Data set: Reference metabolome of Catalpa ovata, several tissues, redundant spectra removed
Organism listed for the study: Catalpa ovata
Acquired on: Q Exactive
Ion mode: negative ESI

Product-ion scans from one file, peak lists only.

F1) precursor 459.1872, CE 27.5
m/z,intensity
57.0332,5
59.0125,52
71.0125,36
72.9918,22
73.0282,5
83.0126,5
85.0282,26
89.0231,21
95.0125,7
97.0282,4
99.0076,4
101.0233,12
113.0233,45
119.0339,4
121.1011,7
123.0442,4
134.0364,5
151.0392,9
161.0445,11
165.0912,100
166.0950,6
183.1017,5
207.1019,13
237.1128,11
297.1358,4
339.1441,3
345.1545,6
459.1868,28

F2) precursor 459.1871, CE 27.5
m/z,intensity
57.0332,5
59.0125,49
69.0332,5
71.0125,38
72.9918,26
73.0283,5
83.0125,5
85.0282,28
89.0231,22
95.0127,9
97.0285,4
99.0077,7
101.0232,16
113.0233,58
119.0339,5
121.1010,8
123.0440,6
134.0367,6
151.0391,15
161.0444,12
165.0912,100
166.0942,5
183.1024,6
207.1019,11
237.1127,11
297.1344,6
345.1560,5
459.1880,29

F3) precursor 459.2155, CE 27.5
m/z,intensity
59.0126,5
71.0489,3
78.9578,11
110.9843,9
111.0805,11
167.0109,6
167.1069,2
185.0214,6
195.1384,7
291.1967,100
292.2003,11
459.2162,14

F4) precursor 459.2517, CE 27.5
m/z,intensity
78.9578,8
124.9998,3
199.0368,4
277.2172,100
278.2207,12
459.2525,6

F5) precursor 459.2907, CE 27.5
m/z,intensity
107.0491,26
163.1120,100
164.1153,5
283.1704,26
284.1743,2
295.1701,13
459.2906,72

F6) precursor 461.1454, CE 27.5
m/z,intensity
59.0125,17
71.0125,12
85.0282,7
89.0232,5
99.0076,3
101.0232,6
109.0647,5
113.0233,11
117.0334,18
119.0492,12
123.0441,69
133.0282,6
145.0285,94
146.0317,4
151.0028,3
153.0548,73
163.0390,13
207.1021,12
225.1127,10
255.0295,7
283.0242,6
284.0319,4
285.0403,100
286.0437,11
299.0558,5
307.0822,61
308.0857,6
461.1492,4

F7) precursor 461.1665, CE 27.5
m/z,intensity
51.0418,1
55.0174,1
57.0331,3
58.0046,1
59.0125,23
71.0125,33
73.0282,3
85.0283,28
89.0232,14
95.0127,12
101.0232,6
109.9724,2
113.0233,61
119.0338,3
123.0441,3
135.0441,34
136.0482,1
141.9537,1
143.0340,2
153.0540,2
161.0449,7
173.2159,1
179.0539,2
297.0982,1
299.1149,2
315.1087,5
461.1665,100

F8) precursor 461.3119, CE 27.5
m/z,intensity
59.0125,56
78.9578,2
255.2327,100
256.2365,9
279.2329,21
280.2366,2
285.0402,3

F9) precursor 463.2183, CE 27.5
m/z,intensity
55.0176,4
57.0332,4
59.0125,69
71.0125,62
73.0282,28
83.0123,6
85.0282,24
87.0075,4
89.0231,65
95.0127,6
99.0075,100
101.0231,35
113.0233,51
119.0338,14
131.0340,18
143.0339,7
149.0446,84
161.0446,44
179.0553,5
191.0554,76
233.0662,16
255.0292,5
271.0251,10
293.0878,4
300.0270,14
301.0348,9
331.1757,21
463.2185,76

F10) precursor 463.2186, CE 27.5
m/z,intensity
59.0125,9
71.0125,6
83.0490,5
89.0232,5
99.0075,3
101.0231,5
113.0232,3
161.0447,2
163.1120,3
165.1275,2
209.1177,100
210.1213,7
227.1285,15
253.0927,13
271.0244,2
300.0264,3

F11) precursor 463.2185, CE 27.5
m/z,intensity
59.0125,100
61.9870,34
71.0126,12
72.9920,2
73.0282,3
75.0075,22
83.0488,4
85.0279,4
89.0231,11
101.0229,6
113.0235,6
119.0339,5
137.0237,3
161.0446,4
179.0554,7
241.1450,2
403.1962,4
463.2191,2

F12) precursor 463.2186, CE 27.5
m/z,intensity
58.0047,3
59.0125,100
61.9869,9
71.0125,55
72.9917,3
73.0282,6
75.0075,4
83.0125,4
85.0282,10
87.0075,5
89.0231,76
95.0128,3
99.0076,7
101.0232,27
113.0232,19
119.0338,27
131.0341,4
137.0965,10
143.0339,6
149.0446,5
161.0444,16
161.0719,3
179.0552,48
180.0581,2
209.1176,15
212.0820,8
385.1867,3
403.1960,4

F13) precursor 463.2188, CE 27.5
m/z,intensity
59.0125,12
61.9871,4
71.0125,8
73.0282,2
75.0075,2
83.0490,5
85.0283,3
89.0231,6
99.0075,3
101.0232,6
113.0234,4
161.0446,2
163.1121,4
165.1276,2
209.1177,100
210.1211,8
227.1285,18
253.0927,12
255.0299,4
271.0248,9
287.0468,3
300.0275,11
301.0346,7

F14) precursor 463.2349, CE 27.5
m/z,intensity
78.9577,4
117.0335,100
118.0368,4
135.0444,2
152.9949,5
161.0235,15
221.1904,4
265.1806,3
283.1917,4
293.2118,2
294.2151,2
295.2186,5
301.2021,35
302.2055,3
463.2344,15

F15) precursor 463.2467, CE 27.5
m/z,intensity
78.9577,21
110.9842,20
113.0961,3
167.0106,21
185.0213,5
195.1384,21
277.2171,19
295.2278,100
296.2309,9
463.2468,46

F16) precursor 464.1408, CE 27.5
m/z,intensity
59.0125,21
60.0158,2
61.9870,100
71.0126,5
75.0075,3
89.0231,4
101.0235,2

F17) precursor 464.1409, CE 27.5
m/z,intensity
59.0125,9
61.9870,100
71.0125,4
75.0075,2
89.0232,3

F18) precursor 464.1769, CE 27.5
m/z,intensity
59.0125,10
61.9870,100
71.0124,5
75.0074,6
89.0232,3
101.0232,3

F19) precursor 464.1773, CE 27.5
m/z,intensity
59.0125,7
61.9870,100
71.0125,5
75.0075,7
89.0231,2
101.0232,3
113.0233,2
137.0233,3
239.0556,2

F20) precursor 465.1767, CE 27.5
m/z,intensity
59.0125,13
71.0125,9
73.0282,2
83.0126,2
85.0283,4
89.0232,2
93.0333,83
94.0365,2
101.0233,7
113.0234,5
117.0334,5
119.0491,3
133.0287,6
135.0440,5
137.0234,100
138.0268,4
145.0286,14
161.0235,14
163.0396,2
179.0344,3
303.2175,4
307.0821,4

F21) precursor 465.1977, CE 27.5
m/z,intensity
59.0125,60
71.0125,52
72.9915,3
73.0282,23
83.0124,3
85.0282,17
89.0232,70
90.0264,2
95.0126,6
99.0076,100
100.0107,4
101.0232,28
113.0233,45
119.0337,9
131.0340,16
143.0335,4
149.0446,54
159.0287,2
161.0447,21
171.1011,2
179.0549,4
191.0554,41
192.0587,2
233.0662,8
293.0865,3
333.1540,11
333.1913,4
465.1954,34

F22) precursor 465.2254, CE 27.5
m/z,intensity
78.9578,81
96.9683,5
150.9797,2
152.9949,100
171.0056,3
181.0502,3
465.2254,30

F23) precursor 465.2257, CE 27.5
m/z,intensity
78.9578,71
96.9684,6
145.0285,2
150.9794,2
152.9949,100
171.0056,4
465.2257,21

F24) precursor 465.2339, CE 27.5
m/z,intensity
55.0176,9
57.0332,5
59.0125,37
71.0126,46
72.9915,2
73.0282,21
75.0074,2
83.0126,11
85.0282,25
85.9998,2
87.0075,3
89.0233,10
95.0125,5
97.0283,2
99.0075,12
101.0232,35
111.0075,4
113.0233,14
119.0338,1
131.0347,1
159.0288,4
161.0446,16
191.0571,1
314.2463,1
333.1918,66
334.1959,6
465.2339,100

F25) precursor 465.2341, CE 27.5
m/z,intensity
57.0332,7
59.0125,100
61.9871,21
71.0125,33
72.9918,3
73.0282,5
75.0075,4
85.0282,7
87.0073,2
89.0232,39
101.0232,21
113.0233,15
119.0339,14
143.0345,4
145.0282,3
149.0963,21
161.0448,10
167.1069,45
179.0555,16
225.1493,11
243.1600,3
257.0806,3
303.0863,4
303.1455,3
405.1657,3
405.2138,29
406.2188,3
429.1392,3

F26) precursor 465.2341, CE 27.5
m/z,intensity
57.0332,6
59.0125,100
60.0158,2
61.9870,5
71.0125,31
83.0124,2
85.0283,4
87.0073,3
89.0232,51
101.0233,17
113.0234,15
119.0339,22
125.0237,3
131.0341,3
143.0338,7
149.0444,3
149.0963,16
161.0445,7
167.1069,37
168.1107,3
179.0553,19
225.1491,9
405.2130,32
406.2153,4
465.2384,2

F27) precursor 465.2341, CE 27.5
m/z,intensity
57.0332,7
58.0046,3
59.0125,100
61.9870,13
71.0125,40
72.9917,6
85.0282,10
87.0074,3
89.0232,55
94.0089,3
95.0125,3
99.0436,3
101.0232,28
113.0233,16
113.0303,3
119.0340,24
131.0343,3
143.0340,6
149.0449,2
149.0962,20
161.0448,9
167.1068,36
168.1094,3
179.0553,20
225.1488,10
241.0480,4
405.2123,41
406.2141,4

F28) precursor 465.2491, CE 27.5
m/z,intensity
59.0124,8
71.0125,2
78.9577,84
93.0334,4
96.9684,8
117.0333,10
119.0491,37
120.0524,2
121.0284,39
135.0440,2
145.0285,84
146.0320,4
152.9949,100
163.0391,33
171.0057,3
179.0338,2
181.0498,3
221.1904,14
265.1806,9
283.1912,12
301.2020,32
302.2053,2
343.2132,4
447.2385,59
448.2416,10

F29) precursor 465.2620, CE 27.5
m/z,intensity
59.0125,2
78.9578,19
110.9842,13
155.1069,9
167.0107,16
171.1018,8
185.0216,5
279.2331,15
297.2434,100
298.2470,12
465.2617,43

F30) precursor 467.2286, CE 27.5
m/z,intensity
59.0125,3
71.0126,11
85.0283,9
95.0126,7
101.0233,5
108.0206,68
109.0285,41
113.0233,6
123.0077,5
161.0446,8
183.1384,8
195.1384,7
213.1491,100
214.1525,7

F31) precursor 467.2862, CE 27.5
m/z,intensity
55.0177,3
57.0332,3
59.0125,25
61.9870,2
71.0125,34
72.9917,3
73.0282,16
83.0125,9
85.0283,20
87.0076,3
89.0232,5
95.0125,3
99.0074,7
101.0232,26
111.0076,8
113.0233,12
129.0184,2
159.0288,3
161.0441,4
171.1378,4
173.1168,5
201.1489,3
243.1141,3
303.2183,4
305.2333,15
335.1705,5
465.2717,2
467.2854,100

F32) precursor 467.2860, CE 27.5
m/z,intensity
55.0176,3
57.0333,2
59.0125,15
71.0125,22
72.9919,2
73.0282,9
75.0075,2
83.0126,7
85.0282,14
87.0077,2
89.0232,3
95.0126,2
99.0076,5
101.0232,20
111.0077,5
113.0233,8
125.0232,1
159.0289,2
161.0448,4
171.1384,2
201.1494,3
247.1080,3
275.1034,2
303.2181,3
305.1146,6
305.2333,14
465.2703,1
467.2859,100

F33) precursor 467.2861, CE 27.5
m/z,intensity
59.0125,100
61.9870,3
71.0125,12
73.0282,4
83.0125,2
85.0282,7
89.0232,2
99.0077,2
101.0232,11
113.0232,5
137.0232,2
161.0446,9
335.2073,2
407.2647,24
408.2675,3

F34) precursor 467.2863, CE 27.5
m/z,intensity
59.0125,100
61.9870,8
71.0125,12
73.0281,4
85.0282,7
89.0233,3
93.0333,4
99.0078,2
101.0232,11
113.0234,7
121.0285,2
137.0233,6
139.0390,16
161.0446,11
407.2647,25
408.2683,4

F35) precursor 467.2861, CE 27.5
m/z,intensity
55.0175,2
57.0331,2
59.0125,16
71.0125,25
72.9918,2
73.0282,10
83.0125,6
85.0282,15
87.0075,2
89.0231,5
95.0126,3
99.0076,6
101.0232,22
111.0076,6
113.0233,11
159.0288,3
161.0445,4
171.1380,2
173.1174,4
201.1491,2
215.1178,2
243.1134,3
303.2176,4
305.2331,14
306.2363,2
335.1714,6
465.2707,3
467.2850,100

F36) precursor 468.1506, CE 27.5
m/z,intensity
59.0126,3
61.9870,3
71.0124,3
88.0391,4
119.0492,83
120.0527,2
130.0502,4
163.0392,100
164.0430,4
325.0930,12
438.1399,5
468.1549,7

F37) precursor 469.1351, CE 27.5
m/z,intensity
57.0332,17
59.0125,6
71.0125,6
85.0281,2
89.0232,3
99.0076,3
99.0439,4
101.0232,8
113.0233,3
119.0491,89
120.0523,4
125.0235,3
163.0392,100
164.0423,5
325.0925,8
337.1862,5
367.1030,3
469.1287,3

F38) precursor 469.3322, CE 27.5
m/z,intensity
255.2325,1
439.3239,1
469.3320,100

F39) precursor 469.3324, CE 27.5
m/z,intensity
69.2099,1
255.2328,2
451.2439,1
469.3320,100

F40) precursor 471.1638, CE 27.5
m/z,intensity
59.0125,32
71.0125,9
78.9577,86
83.0489,6
89.0230,7
96.9683,7
97.0283,8
99.0074,7
101.0232,5
109.0647,45
119.0490,14
135.0806,5
145.0284,9
152.9949,85
163.0390,7
163.1118,23
171.0055,15
181.1225,15
185.1176,5
199.1333,8
207.1020,77
208.1054,5
225.1127,60
227.0323,7
243.1234,14
453.1527,100
454.1566,11
471.1631,20

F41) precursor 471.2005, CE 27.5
m/z,intensity
59.0125,55
71.0126,34
72.9918,3
73.0283,10
85.0283,11
89.0232,40
99.0076,34
101.0234,20
113.0234,23
119.0340,12
119.0490,4
131.0337,5
143.0332,2
149.0445,22
157.0862,3
161.0232,2
161.0447,11
163.0395,2
171.1018,4
179.0546,4
191.0557,17
233.0664,6
273.1843,2
291.1966,7
309.2086,6
435.2236,100
436.2261,11
471.2016,5

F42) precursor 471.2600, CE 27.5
m/z,intensity
57.0332,3
58.0046,2
59.0125,46
71.0125,28
72.9918,3
73.0283,1
83.0124,2
85.0282,7
87.0076,1
89.0232,20
95.0127,2
101.0232,16
113.0233,9
119.0339,8
229.1951,1
247.1694,1
265.1804,5
273.1862,3
291.1638,1
291.1964,26
292.2007,3
309.2067,3
310.2132,1
471.2595,100

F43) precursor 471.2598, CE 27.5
m/z,intensity
57.0331,3
58.0046,2
59.0125,33
71.0125,27
72.9917,3
73.0282,3
85.0282,5
87.0074,2
89.0232,21
101.0233,10
111.0805,3
113.0234,8
119.0341,5
165.1275,29
183.1383,100
184.1417,6
197.1540,21
209.1180,5
225.1493,5
227.1283,9
407.2944,2
409.3113,2
427.3208,2
453.2950,4
471.2596,72

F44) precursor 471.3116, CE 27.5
m/z,intensity
59.0122,3
61.9868,1
71.0122,1
71.0491,2
72.9919,1
81.0328,1
85.0279,1
97.0276,1
109.0642,1
152.9943,1
161.0224,1
171.1007,1
253.1816,1
389.2853,1
391.2994,1
407.2914,1
409.3121,1
411.2874,2
425.3060,7
427.3188,2
453.2990,12
454.2994,3
471.3077,100

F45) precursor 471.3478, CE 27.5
m/z,intensity
471.3479,100

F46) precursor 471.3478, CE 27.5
m/z,intensity
407.3331,1
471.3478,100

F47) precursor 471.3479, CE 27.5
m/z,intensity
471.3477,100

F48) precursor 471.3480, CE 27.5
m/z,intensity
59.0124,2
61.9868,3
66.9982,1
92.0365,1
96.9590,2
234.9281,1
325.1450,2
384.0576,1
471.3480,100

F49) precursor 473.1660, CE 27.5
m/z,intensity
59.0125,44
71.0126,24
73.0282,11
83.0126,34
85.0281,7
87.0074,6
89.0232,16
93.0335,4
99.0075,6
101.0232,46
113.0233,9
117.0334,19
119.0340,6
119.0490,16
127.0026,19
134.0361,4
145.0285,69
146.0316,4
160.0158,7
161.0448,6
163.0393,22
175.0395,9
183.1017,3
193.0496,5
205.0502,6
269.0451,7
345.1546,7
473.1664,100

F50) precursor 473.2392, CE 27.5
m/z,intensity
59.0125,100

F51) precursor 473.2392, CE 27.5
m/z,intensity
59.0125,100
71.0125,3
101.0232,3
